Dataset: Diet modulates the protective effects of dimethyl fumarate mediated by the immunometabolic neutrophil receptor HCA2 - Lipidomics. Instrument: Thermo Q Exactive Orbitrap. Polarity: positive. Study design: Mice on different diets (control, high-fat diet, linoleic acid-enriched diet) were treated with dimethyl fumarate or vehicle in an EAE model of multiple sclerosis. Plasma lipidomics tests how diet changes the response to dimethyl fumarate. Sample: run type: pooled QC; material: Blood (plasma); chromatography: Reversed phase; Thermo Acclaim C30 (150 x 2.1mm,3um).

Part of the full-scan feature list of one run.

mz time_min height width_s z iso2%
1124.500 7.38 2.8e5 13 1 -
590.454 7.38 2.2e5 9 - -
634.444 7.38 2.2e5 11 - -
1048.222 7.38 1.9e5 14 - -
925.270 7.38 1.9e5 11 - -
1046.483 7.38 1.7e5 16 - -
621.487 7.38 1.6e5 12 - -
920.537 7.41 4.4e6 13 1 20
870.521 7.41 4.3e6 16 1 -
630.446 7.41 2.7e6 13 1 6
868.523 7.41 1.0e6 13 1 -
1632.096 7.41 6.4e5 11 1 -
938.506 7.41 6.1e5 27 1 -
780.492 7.41 5.8e5 11 - -
1046.718 7.41 5.3e5 28 2 -
1056.514 7.41 4.0e5 14 1 -
1682.109 7.41 3.6e5 9 1 -
1006.497 7.41 3.6e5 17 1 -
1556.059 7.41 3.4e5 13 - -
689.148 7.41 3.3e5 20 - -
764.518 7.41 3.2e5 21 - -
889.619 7.41 3.1e5 11 - -
860.491 7.41 3.1e5 27 - -
828.044 7.41 2.6e5 9 - -
1074.483 7.41 2.2e5 11 - -
838.595 7.41 1.7e5 9 - -
742.536 7.46 1.1e6 20 1 -
677.558 7.46 1.0e6 12 1 -
1582.080 7.46 9.8e5 18 1 -
1532.063 7.46 9.5e5 15 1 -
818.508 7.46 8.3e5 16 1 -
703.823 7.46 6.6e5 17 3 -
429.371 7.46 6.2e5 21 - -
784.564 7.46 4.0e5 20 - -
1192.810 7.46 3.2e5 16 - -
430.375 7.46 2.9e5 15 - -
777.588 7.46 2.8e5 11 1 -
978.495 7.46 2.3e5 11 - -
839.600 7.46 2.2e5 13 - -
743.460 7.46 1.8e5 14 - -
